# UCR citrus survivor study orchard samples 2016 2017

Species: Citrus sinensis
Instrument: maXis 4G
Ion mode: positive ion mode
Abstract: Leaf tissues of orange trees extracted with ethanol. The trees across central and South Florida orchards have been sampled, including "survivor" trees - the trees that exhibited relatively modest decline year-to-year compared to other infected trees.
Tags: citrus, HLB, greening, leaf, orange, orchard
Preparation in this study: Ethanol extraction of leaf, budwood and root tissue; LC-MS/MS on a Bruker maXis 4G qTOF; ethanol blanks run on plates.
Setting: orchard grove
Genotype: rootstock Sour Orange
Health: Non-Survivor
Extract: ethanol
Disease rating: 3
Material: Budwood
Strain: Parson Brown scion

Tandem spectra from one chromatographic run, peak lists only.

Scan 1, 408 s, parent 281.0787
281.0804:999 272.8812:122 269.9236:112 255.9443:162 250.9164:117 201.0163:108 193.9491:112 184.0770:130 171.0378:108 154.9499:185

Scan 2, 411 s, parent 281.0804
281.0773:999 258.0821:128 251.1401:128 240.1038:167 230.0885:150 225.1942:163 221.1447:119 185.0478:119 184.9461:119 176.0555:145

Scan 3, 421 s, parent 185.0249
180.0439:121 179.9647:129 179.0530:239 172.0392:114 170.0418:999 164.0595:107 161.0388:118 152.0252:125 143.0305:129 142.9809:103

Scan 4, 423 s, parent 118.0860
118.0879:999 98.9849:39

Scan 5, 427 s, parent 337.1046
337.1069:999 333.0667:75 330.9191:77 314.1364:66 301.9081:104 293.1452:97 272.8856:71 266.9400:62 225.9529:62 187.0378:111

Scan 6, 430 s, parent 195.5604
193.0607:903 182.0530:706 179.0478:501 174.9722:136 170.0437:999 164.0411:180 161.0349:405 148.1199:132 137.0940:128 134.0878:136

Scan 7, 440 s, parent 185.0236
182.0544:592 179.0454:943 178.9758:537 170.0319:537 163.0035:999 161.9675:666 161.0421:777 153.0230:518 152.8378:666 125.9828:537

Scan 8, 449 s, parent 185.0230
181.9826:247 179.0490:545 176.0410:184 170.0369:856 163.9408:276 161.0369:999 155.0898:230 152.0299:195 142.9833:672 117.9836:184

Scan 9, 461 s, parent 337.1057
337.1059:999 294.9240:86 280.7563:74 213.0521:69 208.9673:69 191.0367:69 181.1508:115 151.1109:76 111.0315:69 87.1015:74

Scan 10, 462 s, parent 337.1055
337.1048:999 333.0722:47 324.1624:47 318.8993:54 317.1008:57 312.9311:106 290.9070:81 252.9212:45 205.0419:47 181.0331:52

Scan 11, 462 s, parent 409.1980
404.9080:206 388.8984:690 386.9010:279 370.8931:206 368.8880:242 366.3212:242 354.1163:218 353.1344:999 351.8747:436 201.1272:266

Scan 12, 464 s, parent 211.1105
208.0530:576 197.0594:360 194.0503:751 193.9674:488 188.0509:256 185.0470:895 176.0441:999 152.9538:248 148.0406:304 84.9593:392

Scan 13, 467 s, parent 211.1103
208.0696:252 199.0582:277 197.0661:252 186.1230:311 184.9527:302 176.0421:999 167.0375:487 162.0113:243 152.0152:311 118.0444:294

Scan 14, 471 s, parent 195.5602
193.0608:999 190.9894:194 184.2036:212 182.0552:306 181.0979:194 179.0521:405 174.9724:482 170.0389:699 156.9609:253 135.0467:282

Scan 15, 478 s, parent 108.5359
106.5419:153 98.5115:999 96.0094:390 90.9005:51 87.0014:149

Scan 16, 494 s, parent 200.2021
200.2030:999 194.0440:124 192.9842:117 188.0752:117 185.0457:254 177.9608:173 176.9734:275 175.9713:205 158.9616:226 113.0322:127

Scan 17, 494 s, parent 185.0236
182.0471:253 179.0501:999 172.9672:226 170.0431:433 170.0191:186 167.0142:186 162.0063:260 161.0352:200 152.0251:200 118.9432:186

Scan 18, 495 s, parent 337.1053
337.1055:999 330.9273:123 315.0668:111 314.9172:99 312.9286:120 305.0826:99 287.0831:90 270.9397:153 268.8797:90 151.0976:117

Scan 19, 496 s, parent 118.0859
118.1194:61 118.0866:999 118.0627:61 117.9604:48 116.9684:104

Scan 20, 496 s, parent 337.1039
337.1053:999 314.1165:136 308.9106:229 308.3661:136 301.9039:141 299.9057:163 292.8245:128 244.0280:128 240.0125:176 81.0679:145

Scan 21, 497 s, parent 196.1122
193.0601:678 184.0508:173 182.0520:307 179.0465:302 174.9705:618 172.1117:173 170.0433:999 139.0431:193 133.0389:272 95.0516:193

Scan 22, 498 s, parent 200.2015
200.2027:999 194.0528:61 187.1013:49 176.9832:155 176.0428:61 175.9714:58 175.9493:43 166.9510:57 153.9700:39 83.0795:49

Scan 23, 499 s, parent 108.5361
106.5151:99 98.7708:48 98.6274:99 98.5135:999 98.0148:137 97.5120:103 96.0089:127 87.0044:86 86.5579:96

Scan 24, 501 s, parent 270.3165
270.3188:999 266.9173:110 266.0692:272 259.0907:120 257.0618:235 249.0781:138 246.9330:101 235.9481:143 224.9379:101 205.0381:110

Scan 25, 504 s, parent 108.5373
107.0213:110 99.5103:83 98.5120:999 98.0141:89 97.5127:107 96.0081:58 88.2246:74

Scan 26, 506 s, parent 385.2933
385.2915:999 372.1235:63 361.0468:121 322.6752:66 318.9410:66 278.0185:52 255.0604:52 254.0540:52 198.0589:89 98.9852:55

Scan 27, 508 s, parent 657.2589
657.2544:941 599.2455:301 598.2449:156 597.2355:999 570.2407:113 569.2404:264 556.7354:92 523.2006:137 496.1671:117 467.1768:141

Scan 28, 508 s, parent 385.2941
385.2962:999 381.1234:135 380.0864:139 379.0674:156 375.0836:148 274.0951:232 266.0715:139 245.1246:152 130.0633:156 102.9681:139

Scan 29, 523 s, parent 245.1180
245.1194:999 203.1464:77 195.0541:80 194.1303:74 190.0580:250 189.0548:252 188.0680:106 187.0227:74 176.0391:141 131.0469:170

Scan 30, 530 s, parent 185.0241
179.0475:263 179.0183:234 170.0434:999 155.0851:214 144.0011:229 129.0703:139 129.0259:169 124.9790:164 119.9777:149 115.0567:159

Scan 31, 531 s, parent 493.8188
493.8195:999 411.8497:29 345.2373:29 338.8937:31 338.3420:28 310.2068:33 301.7043:29 288.9186:27 257.1324:25 244.1592:25

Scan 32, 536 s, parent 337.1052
337.1041:999 317.1738:89 308.0972:112 285.0656:82 268.1957:106 230.9306:116 229.0373:102 204.0616:133 155.1063:78 147.9842:85

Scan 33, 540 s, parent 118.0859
118.0854:999 78.9808:38

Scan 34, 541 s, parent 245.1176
245.1194:999 239.9347:152 230.9274:96 221.1485:107 219.0876:118 212.0929:72 209.0925:72 206.1331:83 127.0302:70 90.9201:126

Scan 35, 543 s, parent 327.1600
327.1622:999 296.1476:112 290.0831:123 289.0774:116 285.1151:268 272.0679:127 239.0787:231 234.9183:138 229.0960:119 194.9385:123

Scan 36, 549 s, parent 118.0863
118.0867:999 94.9428:44

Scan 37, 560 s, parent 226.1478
213.0501:95 212.1361:999 204.9586:87 203.1326:609 194.1269:214 190.0432:89 167.0212:504 149.0136:368 131.0017:214 95.0848:125

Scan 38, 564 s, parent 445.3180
427.3106:251 403.0404:77 358.8557:66 332.8860:66 308.8929:104 245.1370:77 242.2228:147 241.2198:999 187.0987:118 113.0951:79

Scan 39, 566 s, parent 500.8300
500.8317:999 491.8242:28 478.8229:20 430.2869:22 378.7472:22 331.2074:20 284.6925:19 259.0992:29 230.0937:18 229.0911:18

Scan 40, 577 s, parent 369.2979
369.2981:999 352.9327:116 352.1853:89 348.8599:89 348.3979:119 336.9557:92 330.8355:119 320.8687:106 134.9541:116 80.9434:95

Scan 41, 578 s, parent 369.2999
369.2977:999 366.0480:106 348.0512:98 345.0651:122 329.1770:130 312.8623:102 288.9613:94 288.9054:118 260.9181:155 115.9964:98

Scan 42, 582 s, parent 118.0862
118.0855:999 76.9278:62

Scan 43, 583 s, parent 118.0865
118.0871:999 115.0033:75

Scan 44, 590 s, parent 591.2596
591.2614:999 589.2122:46 533.2548:43 532.2529:71 489.2260:53 488.2564:55 487.2519:184 474.2426:43 473.2264:49 460.2368:51

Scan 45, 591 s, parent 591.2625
591.2612:999 533.2600:105 532.2417:70 489.2671:54 488.2518:74 487.2511:106 461.2381:52 459.2264:55 447.2203:51 431.2264:64

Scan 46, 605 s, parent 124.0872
124.0881:999 98.0605:61

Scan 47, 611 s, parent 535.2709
535.2703:999 507.2799:108 506.2416:37 483.3629:31 447.2268:65 435.2585:50 434.2490:55 433.2029:68 419.2299:62 405.2134:31

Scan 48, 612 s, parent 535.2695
535.2689:999 507.2714:99 507.2408:115 474.9978:96 435.2517:126 434.2027:86 427.8426:91 382.8024:123 371.0936:96 267.9186:78

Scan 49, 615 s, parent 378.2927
378.2903:999 345.0255:104 342.3101:117 341.3063:156 341.2359:104 289.1568:114 245.1487:117 194.9416:110 149.0119:104 85.1023:114

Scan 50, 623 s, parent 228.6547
226.1537:341 214.0606:386 213.0539:704 211.0719:238 187.0323:443 185.0587:307 175.0384:999 159.0515:227 158.0720:432 93.0659:193

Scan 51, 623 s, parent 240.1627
227.1561:279 226.1524:999 217.1446:799 208.1441:159 185.0352:102 169.0287:120 167.0228:450 149.0130:851 130.9998:607 95.0849:293

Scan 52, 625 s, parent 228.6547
217.1475:291 214.0661:301 213.0549:874 211.1360:194 186.0692:194 175.0388:999 149.0128:222 147.0438:338 141.9843:282 85.1002:231

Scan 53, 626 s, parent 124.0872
124.0886:999 83.0612:48

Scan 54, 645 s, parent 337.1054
337.1083:999 321.2879:117 312.8868:85 271.9499:103 270.8508:99 268.2220:130 263.8348:99 226.2128:130 151.0047:90 80.9316:90

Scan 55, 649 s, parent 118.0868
118.0845:999 104.0191:70 96.9687:47 94.9434:77 76.9338:32

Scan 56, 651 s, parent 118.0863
118.1372:36 118.0850:999 118.0367:38 117.9599:309 117.0517:64 116.9745:142

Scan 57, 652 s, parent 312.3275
312.3289:999 310.3265:102 272.9026:102 269.0907:129 259.0861:74 257.0982:145 251.0623:149 219.9823:90 207.0670:94 88.0782:110

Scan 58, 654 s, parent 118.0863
118.0878:999 103.9504:84

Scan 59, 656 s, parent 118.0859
118.0872:999 76.9321:73

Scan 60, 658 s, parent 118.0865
118.0866:999 76.9353:48
